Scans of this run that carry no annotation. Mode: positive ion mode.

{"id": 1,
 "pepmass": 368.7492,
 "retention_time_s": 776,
 "ms2": {"132.9953": 10, "151.1155": 7, "159.1463": 9, "167.0954": 10, "181.1657": 9, "201.0531": 5, "215.2117": 7, "217.1541": 9, "229.0580": 9, "231.1157": 16, "238.1471": 6, "254.0532": 7, "254.9078": 10, "265.9597": 8, "275.1506": 15, "296.3230": 12, "303.0846": 13, "309.1346": 11, "315.2175": 15, "324.2830": 100, "325.3033": 7, "326.0854": 12, "349.2693": 49, "350.2621": 35, "350.7772": 10, "351.3200": 13, "354.0843": 7, "356.0531": 10}}

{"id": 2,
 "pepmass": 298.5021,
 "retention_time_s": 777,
 "ms2": {"124.9594": 15, "157.0530": 14, "177.2036": 19, "180.0514": 52, "183.0994": 9, "185.1661": 35, "186.1200": 11, "186.9688": 14, "195.1456": 8, "197.1078": 10, "199.1194": 9, "211.0843": 9, "213.1781": 6, "229.9595": 6, "241.1673": 17, "245.2427": 16, "253.2014": 9, "256.0572": 22, "256.9625": 19, "261.1747": 25, "262.1790": 8, "263.0531": 7, "263.2459": 6, "266.1783": 11, "271.3345": 14, "274.0228": 7, "279.1702": 97, "280.0840": 100}}

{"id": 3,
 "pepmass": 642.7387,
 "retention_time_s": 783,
 "ms2": {"298.7106": 2, "299.1716": 4, "309.1148": 3, "327.1723": 3, "343.2520": 5, "375.2845": 3, "377.2384": 3, "415.1990": 16, "416.2132": 3, "459.2601": 3, "537.3030": 3, "581.3834": 5, "623.0349": 2, "624.7997": 3, "625.3712": 100, "626.3639": 16, "627.2930": 3}}

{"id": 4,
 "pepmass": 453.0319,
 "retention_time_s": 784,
 "ms2": {"239.1209": 14, "267.0527": 4, "295.0174": 4, "309.1935": 14, "310.2861": 14, "311.1429": 5, "312.3887": 100, "313.3638": 17, "325.1319": 10, "407.2532": 5, "409.2140": 4, "411.1688": 12, "412.1650": 4, "413.1777": 24, "415.2820": 4, "421.2007": 4, "431.5115": 5, "432.4783": 8, "433.5243": 7, "434.2895": 12, "434.4959": 4, "434.9621": 15, "435.2423": 38, "435.4785": 6, "436.2267": 6, "437.1828": 5, "437.7090": 4, "450.0309": 5}}

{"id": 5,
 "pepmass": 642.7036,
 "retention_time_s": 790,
 "ms2": {"197.0351": 5, "283.2863": 7, "309.2562": 12, "311.2275": 18, "327.2396": 5, "343.1059": 5, "375.2338": 20, "376.2847": 5, "415.1836": 17, "453.3062": 5, "459.2238": 14, "523.3065": 16, "531.2705": 5, "537.2465": 7, "561.4011": 7, "575.1174": 4, "581.3493": 13, "595.1012": 6, "595.4421": 5, "596.9961": 7, "597.6477": 5, "608.3214": 6, "623.3902": 16, "624.0963": 9, "624.6000": 10, "625.3514": 100, "626.3524": 23, "626.9016": 5}}

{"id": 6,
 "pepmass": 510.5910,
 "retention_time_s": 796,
 "ms2": {"256.2593": 27, "283.2407": 29, "284.1069": 3, "309.0777": 2, "311.2922": 10, "327.2092": 12, "379.3539": 2, "397.2679": 3, "418.2689": 3, "429.2800": 3, "431.4440": 2, "451.3446": 2, "463.0198": 3, "464.0573": 2, "465.0650": 3, "465.3701": 2, "466.2391": 3, "467.1612": 2, "491.4738": 4, "492.4438": 8, "493.3488": 100, "494.3077": 29, "494.8922": 3, "495.2151": 12}}

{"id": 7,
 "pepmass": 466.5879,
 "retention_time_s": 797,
 "ms2": {"133.1179": 3, "186.2411": 13, "239.1603": 6, "283.1344": 9, "321.2917": 3, "408.2191": 2, "421.2803": 4, "447.3115": 4, "448.3390": 5, "449.3353": 100, "450.3081": 27, "451.2767": 10}}

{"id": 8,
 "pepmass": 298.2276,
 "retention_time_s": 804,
 "ms2": {"105.0135": 7, "125.1461": 4, "129.1156": 10, "133.1638": 7, "166.0380": 8, "175.0215": 5, "176.0523": 5, "179.9920": 21, "197.0527": 4, "210.0681": 19, "215.0843": 6, "223.0842": 16, "224.9907": 7, "225.2148": 7, "239.1420": 8, "239.9899": 5, "244.0533": 7, "250.8927": 4, "251.2590": 12, "252.8362": 7, "254.0526": 4, "263.0880": 7, "278.1544": 15, "279.2711": 100, "280.0713": 44, "281.0338": 49, "281.3226": 10, "285.2093": 20}}

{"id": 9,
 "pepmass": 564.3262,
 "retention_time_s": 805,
 "ms2": {"257.1730": 6, "309.2859": 94, "310.2732": 23, "324.3520": 86, "325.3441": 22, "333.1367": 14, "396.3712": 11, "397.1678": 7, "433.2529": 20, "434.2878": 15, "435.2925": 9, "441.1836": 7, "447.2710": 8, "449.2755": 32, "450.2360": 9, "453.2684": 10, "485.2872": 7, "495.2679": 6, "526.5109": 6, "529.2606": 7, "545.3641": 11, "545.8376": 10, "546.3351": 20, "546.5378": 7, "547.2941": 100, "547.9940": 7, "548.2985": 35, "554.7749": 17}}

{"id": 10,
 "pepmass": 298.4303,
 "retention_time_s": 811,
 "ms2": {"116.0531": 8, "122.0839": 7, "133.1152": 8, "135.1469": 17, "139.1419": 22, "159.1467": 11, "162.8967": 12, "180.0763": 25, "181.0625": 12, "191.1471": 12, "202.0533": 10, "203.2045": 12, "208.8029": 12, "210.1427": 9, "215.0216": 8, "222.9601": 22, "236.9908": 18, "239.0531": 8, "242.0215": 8, "252.7276": 33, "253.2412": 16, "261.1498": 52, "270.3032": 15, "278.2641": 26, "279.2097": 89, "279.7004": 22, "280.0913": 100, "281.1396": 22}}

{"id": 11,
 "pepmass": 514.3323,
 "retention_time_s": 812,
 "ms2": {"240.2449": 28, "241.3065": 4, "268.3203": 3, "422.5135": 100, "423.5107": 40, "424.4321": 4, "495.3305": 5}}

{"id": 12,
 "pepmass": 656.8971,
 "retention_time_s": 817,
 "ms2": {"221.1208": 3, "223.0738": 3, "309.1281": 4, "313.1136": 5, "327.1956": 2, "356.8846": 2, "357.2108": 9, "415.2062": 13, "416.2619": 2, "459.1870": 3, "551.3978": 7, "595.2714": 4, "595.4602": 5, "596.3367": 2, "638.3969": 3, "638.7003": 3, "639.3859": 100, "640.4083": 23}}

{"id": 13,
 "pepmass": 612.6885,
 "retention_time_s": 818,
 "ms2": {"177.0626": 3, "313.1909": 9, "357.2333": 6, "371.2141": 11, "372.2087": 2, "507.3327": 4, "551.3705": 3, "595.3695": 100, "596.3271": 23}}

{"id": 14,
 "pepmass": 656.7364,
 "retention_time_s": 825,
 "ms2": {"221.0225": 7, "309.2870": 14, "313.2570": 10, "357.3205": 11, "371.1907": 10, "373.3258": 18, "383.1372": 10, "415.2204": 9, "459.1779": 23, "502.2990": 6, "509.5471": 7, "515.2019": 5, "551.3424": 5, "579.2722": 5, "595.5359": 8, "597.4729": 21, "599.3492": 8, "611.4733": 12, "612.2449": 9, "617.3806": 6, "621.3642": 12, "627.8660": 6, "637.3228": 12, "638.4727": 18, "639.4191": 100, "640.3146": 66, "641.3378": 24, "646.3523": 5}}

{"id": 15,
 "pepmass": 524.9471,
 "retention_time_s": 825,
 "ms2": {"283.1049": 5, "313.2129": 3, "327.1154": 6, "507.3253": 100, "508.3328": 32, "509.3311": 10}}

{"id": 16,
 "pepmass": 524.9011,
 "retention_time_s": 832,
 "ms2": {"177.0710": 4, "221.1158": 2, "270.3289": 3, "271.2428": 3, "283.1502": 12, "284.2557": 2, "309.0972": 3, "313.2857": 3, "315.0907": 4, "315.2669": 2, "327.1584": 35, "357.1901": 2, "463.3492": 2, "479.2291": 3, "506.4380": 12, "507.3524": 100, "508.4146": 34, "509.3145": 44}}

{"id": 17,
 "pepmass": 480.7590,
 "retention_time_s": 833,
 "ms2": {"145.1130": 3, "177.0965": 5, "239.1035": 7, "256.3015": 3, "270.3201": 3, "271.2665": 2, "283.1275": 26, "295.1949": 3, "433.6896": 2, "434.3289": 2, "435.2875": 6, "436.3114": 3, "461.2727": 5, "462.2793": 3, "462.8039": 3, "463.3586": 100, "464.3381": 28, "464.5253": 2, "465.3481": 48}}

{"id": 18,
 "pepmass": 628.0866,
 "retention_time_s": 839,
 "ms2": {"223.0661": 34, "225.0567": 7, "227.0437": 8, "268.8695": 13, "269.1664": 16, "281.2695": 9, "283.2579": 18, "321.3294": 10, "355.0121": 100, "356.0177": 14, "371.0588": 56, "372.0621": 19, "415.2057": 39, "429.1125": 17, "444.9547": 17, "445.3588": 12, "523.2845": 13, "571.4950": 8, "582.3738": 9, "582.7604": 9, "592.7329": 17, "593.3336": 11, "608.3849": 12, "609.3480": 32, "610.5201": 70, "611.3113": 49, "611.5221": 10, "612.1986": 15}}

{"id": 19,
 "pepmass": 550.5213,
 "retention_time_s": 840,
 "ms2": {"221.1727": 3, "249.0645": 2, "264.2183": 7, "265.2953": 3, "283.1190": 7, "284.2929": 2, "301.0357": 3, "356.6778": 3, "358.2715": 4, "382.9680": 2, "477.3446": 23, "478.3223": 8, "495.0738": 3, "505.0677": 3, "513.3878": 6, "514.2875": 2, "531.3422": 5, "532.2668": 3, "533.3354": 100, "534.3334": 27, "535.3098": 5, "539.6962": 4, "540.1841": 6, "540.8298": 2}}

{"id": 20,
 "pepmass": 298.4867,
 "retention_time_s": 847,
 "ms2": {"133.0909": 4, "147.9003": 33, "151.0215": 14, "174.9595": 24, "177.2077": 5, "180.0850": 40, "188.0533": 8, "191.1148": 5, "205.0819": 4, "208.8968": 8, "228.1772": 9, "235.1457": 7, "237.9599": 35, "241.8962": 5, "242.1193": 12, "245.1782": 14, "250.7776": 8, "252.7856": 78, "254.3032": 26, "261.1852": 32, "263.1481": 10, "277.7095": 15, "278.0893": 7, "278.9908": 4, "279.2072": 69, "279.8554": 100, "280.1675": 57}}

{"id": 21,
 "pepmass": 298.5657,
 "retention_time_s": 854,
 "ms2": {"149.0523": 14, "151.0527": 14, "179.0844": 13, "180.1221": 95, "183.1778": 29, "184.2097": 38, "185.0137": 44, "197.9905": 19, "209.0332": 8, "219.2406": 33, "220.0851": 22, "223.2409": 15, "235.1781": 11, "249.3032": 12, "252.0839": 11, "253.1470": 32, "254.2402": 100, "254.8634": 9, "255.2720": 21, "255.9907": 12, "261.1567": 35, "266.0521": 8, "270.2506": 15, "278.1469": 8, "279.2493": 51, "280.1557": 98, "280.2435": 16, "284.3030": 8}}

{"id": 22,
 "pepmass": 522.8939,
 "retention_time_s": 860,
 "ms2": {"268.2701": 3, "270.3264": 68, "296.3347": 3, "298.3656": 100, "299.3284": 21, "300.3499": 3, "504.3158": 2}}

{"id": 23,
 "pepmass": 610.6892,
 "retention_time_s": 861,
 "ms2": {"268.9435": 16, "269.9448": 5, "270.9114": 3, "284.9551": 10, "285.9857": 3, "287.0060": 2, "355.0278": 100, "356.0560": 28, "356.9973": 11, "371.0537": 2}}

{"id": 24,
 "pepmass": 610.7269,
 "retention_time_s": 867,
 "ms2": {"268.9728": 11, "270.0000": 2, "284.9507": 7, "285.9592": 2, "355.0220": 100, "356.0137": 32, "357.0077": 11, "593.1954": 3}}

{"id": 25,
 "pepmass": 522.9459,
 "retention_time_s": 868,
 "ms2": {"253.3197": 4, "268.2330": 7, "270.3256": 80, "283.2516": 4, "297.2287": 4, "298.3157": 100, "299.3491": 29, "311.2593": 4, "312.2532": 4, "387.0305": 4, "417.3656": 4, "421.3033": 4, "449.2785": 5, "461.4138": 5, "475.3429": 4, "475.9282": 3, "477.3697": 7, "478.3604": 5, "479.3099": 4, "486.5785": 4, "503.2892": 6, "504.3614": 13, "504.9485": 6, "505.1102": 5, "505.3608": 9, "506.0805": 8, "506.2581": 4, "507.4058": 23}}

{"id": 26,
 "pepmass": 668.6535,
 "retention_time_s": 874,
 "ms2": {"283.2656": 94, "284.2975": 18, "309.2878": 5, "311.3199": 100, "312.3498": 31, "313.2536": 6, "325.2947": 5, "355.0021": 6, "429.0410": 38, "430.1227": 9, "431.0924": 5, "445.2496": 13, "547.1926": 5, "555.3272": 5, "593.4390": 45, "594.4208": 43, "595.4465": 10, "610.2969": 9, "621.1819": 5, "630.3285": 5, "631.3672": 14, "633.3633": 10, "648.5403": 6, "648.8817": 5, "649.2377": 10, "650.5642": 8, "651.3917": 15, "666.5786": 5}}

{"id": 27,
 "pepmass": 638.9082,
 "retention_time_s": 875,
 "ms2": {"283.2700": 79, "284.2502": 6, "291.2354": 6, "311.3050": 47, "312.2786": 9, "353.2007": 5, "357.1715": 9, "359.1545": 6, "429.3239": 18, "435.1986": 8, "448.2701": 6, "463.3022": 6, "473.2572": 5, "477.2946": 7, "523.3396": 5, "563.2648": 10, "577.4193": 100, "578.3984": 39, "579.3927": 14, "592.5827": 12, "593.3186": 10, "601.4214": 8, "602.3596": 7, "619.3666": 9, "620.0428": 6, "620.3784": 25, "621.3276": 8, "637.3403": 12}}

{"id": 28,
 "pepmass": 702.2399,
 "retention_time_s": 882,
 "ms2": {"223.0402": 21, "268.9159": 8, "270.8910": 4, "284.8670": 10, "298.0726": 5, "301.0212": 6, "355.0209": 39, "355.9965": 12, "358.9466": 6, "362.4343": 6, "371.0106": 23, "371.3676": 7, "371.6618": 5, "372.0449": 8, "428.3481": 5, "429.0276": 100, "429.9943": 36, "445.0366": 35, "446.0582": 16, "503.1249": 4, "519.6611": 5, "521.1504": 6, "666.1980": 6, "666.5041": 5, "666.9108": 9, "667.2719": 10, "667.7829": 9, "685.3457": 6}}

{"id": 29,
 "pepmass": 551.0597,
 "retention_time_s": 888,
 "ms2": {"239.1339": 2, "253.2323": 2, "283.1743": 7, "296.3632": 5, "298.3231": 81, "298.7651": 3, "299.3180": 26, "300.3150": 3, "330.8658": 4, "340.9409": 2, "378.3030": 2, "532.3597": 3, "533.2035": 5, "534.4588": 3, "534.9287": 9, "535.3767": 100}}

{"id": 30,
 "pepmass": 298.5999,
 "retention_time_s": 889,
 "ms2": {"109.1106": 12, "125.1134": 33, "129.0530": 18, "133.1689": 17, "147.1159": 16, "180.0555": 100, "182.1462": 69, "184.1188": 40, "195.1153": 26, "215.1470": 28, "216.7718": 19, "235.1782": 16, "237.1160": 12, "243.1527": 8, "251.1155": 25, "253.1160": 6, "254.2504": 59, "255.2076": 5, "263.1793": 23, "268.3033": 5, "269.2088": 6, "278.3344": 7, "279.1145": 72, "279.9554": 64, "280.3406": 45, "280.9580": 7, "282.2090": 18}}

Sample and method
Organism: Fungi
Acquired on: amaZon X
Study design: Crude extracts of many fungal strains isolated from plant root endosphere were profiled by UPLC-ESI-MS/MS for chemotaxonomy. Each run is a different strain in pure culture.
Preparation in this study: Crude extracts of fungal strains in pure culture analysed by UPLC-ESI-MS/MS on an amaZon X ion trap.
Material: crude extract of pure fungal culture
Setting: root endosphere isolate
Method: UPLC-ESI-MS/MS, amaZon X
Project: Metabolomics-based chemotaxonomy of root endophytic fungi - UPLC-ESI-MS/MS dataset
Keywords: Endophytes, Fungi
